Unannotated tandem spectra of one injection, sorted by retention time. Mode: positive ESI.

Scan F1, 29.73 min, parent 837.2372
418.0331 Th / 17, 362.0246 Th / 23, 361.0248 Th / 34, 360.0277 Th / 18, 359.0623 Th / 28, 359.0284 Th / 20, 358.0659 Th / 61, 357.0659 Th / 100,
356.0693 Th / 59, 355.0697 Th / 54, 302.0574 Th / 25, 301.0581 Th / 61, 300.0608 Th / 39, 299.0616 Th / 56, 287.0064 Th / 21, 285.0095 Th / 20,
241.0917 Th / 45, 240.0934 Th / 28, 239.0949 Th / 62, 227.0398 Th / 18, 225.0428 Th / 20, 221.0845 Th / 15, 169.0522 Th / 18, 167.0554 Th / 50,
149.0448 Th / 14, 114.0736 Th / 33, 91.0578 Th / 45, 73.0474 Th / 14

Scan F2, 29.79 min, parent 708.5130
679.5588 Th / 16, 663.4518 Th / 14, 607.3906 Th / 73, 598.7272 Th / 5, 551.3285 Th / 100, 529.3486 Th / 7, 495.2653 Th / 90, 405.4117 Th / 8,
405.3982 Th / 13, 405.3820 Th / 7, 405.3424 Th / 6, 346.9063 Th / 5, 323.1185 Th / 7, 310.1712 Th / 6, 302.2059 Th / 8, 142.1076 Th / 6,
117.8730 Th / 6, 116.0642 Th / 6, 110.9825 Th / 6, 82.9384 Th / 6

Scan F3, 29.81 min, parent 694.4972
676.6602 Th / 12, 663.4538 Th / 7, 626.8454 Th / 5, 607.3911 Th / 23, 598.6643 Th / 5, 586.7557 Th / 4, 578.4508 Th / 4, 551.3281 Th / 36,
495.2657 Th / 35, 461.5541 Th / 4, 433.4542 Th / 4, 423.6821 Th / 4, 298.2737 Th / 6, 280.2630 Th / 7, 262.2526 Th / 8, 228.7855 Th / 5,
214.9605 Th / 100, 191.1856 Th / 4, 110.1004 Th / 5, 96.9073 Th / 4, 95.8714 Th / 4, 95.0910 Th / 4, 94.0529 Th / 4, 91.1279 Th / 4,
86.8974 Th / 4, 75.9921 Th / 4, 75.9897 Th / 4, 60.0448 Th / 4

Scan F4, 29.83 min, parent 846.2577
788.5184 Th / 19, 748.8583 Th / 6, 680.1752 Th / 22, 640.1489 Th / 6, 573.4880 Th / 14, 544.0312 Th / 6, 415.0364 Th / 15, 407.4815 Th / 11,
407.4669 Th / 7, 359.0280 Th / 24, 355.0699 Th / 82, 344.9759 Th / 9, 313.9001 Th / 7, 299.0618 Th / 56, 285.0095 Th / 19, 239.0947 Th / 37,
225.0428 Th / 8, 221.0842 Th / 8, 217.1119 Th / 6, 190.0715 Th / 8, 185.0766 Th / 22, 184.0733 Th / 100, 167.0554 Th / 21, 149.0448 Th / 7,
117.0911 Th / 7, 91.0578 Th / 9, 73.0474 Th / 10, 59.0499 Th / 12

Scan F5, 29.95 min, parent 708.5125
679.9188 Th / 16, 667.5770 Th / 6, 663.4521 Th / 23, 609.3969 Th / 5, 607.3908 Th / 59, 551.3279 Th / 100, 495.2652 Th / 79, 439.2032 Th / 10,
421.7275 Th / 5, 405.8196 Th / 11, 405.8061 Th / 6, 405.7455 Th / 5, 405.7220 Th / 5, 304.3785 Th / 11, 181.0615 Th / 5, 160.2050 Th / 5,
75.9097 Th / 5, 66.8884 Th / 5, 61.0640 Th / 5

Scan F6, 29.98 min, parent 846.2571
788.5151 Th / 14, 679.3486 Th / 13, 666.6384 Th / 13, 648.6288 Th / 9, 573.4877 Th / 17, 551.5012 Th / 9, 407.4986 Th / 10, 407.4795 Th / 9,
407.4599 Th / 7, 407.4434 Th / 8, 373.0797 Th / 8, 359.0279 Th / 19, 357.0668 Th / 7, 356.0700 Th / 10, 355.0694 Th / 78, 299.0616 Th / 48,
285.0096 Th / 13, 239.0947 Th / 37, 225.0428 Th / 9, 221.0842 Th / 7, 185.0766 Th / 17, 184.0732 Th / 100, 167.0552 Th / 16, 117.0910 Th / 7,
114.0736 Th / 7, 91.0578 Th / 13, 73.0474 Th / 9, 59.0499 Th / 13

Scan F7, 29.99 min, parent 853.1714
853.1689 Th / 100, 679.3785 Th / 13, 672.4786 Th / 7, 623.5352 Th / 6, 596.4742 Th / 15, 583.5735 Th / 8, 484.2828 Th / 7, 405.9677 Th / 15,
405.9526 Th / 10, 405.9387 Th / 7, 352.1682 Th / 7, 326.1594 Th / 6, 293.2601 Th / 6, 285.1308 Th / 6, 192.0859 Th / 6, 174.2093 Th / 6,
132.0870 Th / 6, 121.1013 Th / 9, 117.0913 Th / 9, 103.0513 Th / 6, 97.0319 Th / 6, 90.8819 Th / 7, 85.9852 Th / 6, 83.0861 Th / 7,
75.9265 Th / 8, 66.9042 Th / 7

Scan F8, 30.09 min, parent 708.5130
679.4133 Th / 17, 679.3802 Th / 11, 667.5774 Th / 6, 663.4519 Th / 26, 607.3908 Th / 75, 551.3280 Th / 100, 495.2650 Th / 79, 444.3735 Th / 7,
405.4800 Th / 9, 405.4641 Th / 7, 272.7535 Th / 6, 242.9342 Th / 8, 236.7566 Th / 5, 229.1476 Th / 6, 217.0006 Th / 5, 209.8817 Th / 6,
176.0235 Th / 6, 144.9146 Th / 6, 139.8238 Th / 5, 101.0241 Th / 5, 83.0809 Th / 6, 82.9006 Th / 6, 82.8991 Th / 6, 75.9803 Th / 5

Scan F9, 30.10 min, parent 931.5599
873.6932 Th / 16, 844.5486 Th / 5, 788.5166 Th / 4, 653.2599 Th / 36, 635.2493 Th / 4, 625.2650 Th / 10, 621.2344 Th / 13, 593.2397 Th / 22,
566.2523 Th / 58, 565.2443 Th / 100, 561.2123 Th / 4, 304.3658 Th / 3, 80.9484 Th / 12

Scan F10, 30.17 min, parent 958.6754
900.7124 Th / 10, 873.6935 Th / 100, 788.5175 Th / 7, 680.5339 Th / 4, 617.4537 Th / 9, 595.4699 Th / 17, 573.4874 Th / 10, 117.0912 Th / 5,
107.9670 Th / 5, 80.9483 Th / 4

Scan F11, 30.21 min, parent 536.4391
467.8383 Th / 68, 444.3740 Th / 99, 405.7947 Th / 47, 405.7789 Th / 41, 405.7625 Th / 33, 344.2896 Th / 41, 295.8959 Th / 34, 267.2114 Th / 46,
254.2028 Th / 32, 209.1325 Th / 33, 203.1797 Th / 62, 197.1322 Th / 50, 177.1635 Th / 77, 175.1479 Th / 56, 171.1166 Th / 72, 161.1322 Th / 52,
159.1166 Th / 34, 157.1010 Th / 38, 147.1169 Th / 34, 145.1010 Th / 65, 133.1010 Th / 52, 123.1169 Th / 49, 121.1013 Th / 64, 119.0856 Th / 100,
107.9672 Th / 33, 95.0858 Th / 44, 83.0862 Th / 34, 81.0704 Th / 58

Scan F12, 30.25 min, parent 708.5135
679.9109 Th / 15, 663.4526 Th / 24, 607.3904 Th / 66, 581.2320 Th / 6, 551.4315 Th / 6, 551.3284 Th / 100, 495.2656 Th / 85, 439.2034 Th / 8,
405.7054 Th / 11, 405.6913 Th / 10, 405.6723 Th / 5, 405.6545 Th / 7, 390.9516 Th / 7, 304.3783 Th / 13, 301.7072 Th / 6, 252.9085 Th / 6,
188.0269 Th / 5, 169.9441 Th / 8, 131.0997 Th / 6, 100.9747 Th / 5, 93.9129 Th / 5, 93.8734 Th / 6, 77.9123 Th / 5, 75.9026 Th / 6,
75.8744 Th / 6, 67.0177 Th / 6, 66.8972 Th / 8, 66.8939 Th / 6

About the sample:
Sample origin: Euploea core
Instrument: Q Exactive
Study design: Untargeted metabolomics of a gut segment (midgut, MG1) from the butterfly Euploea core.
Title: Euploeacore ECMG1gutsegment untargeted mzxml
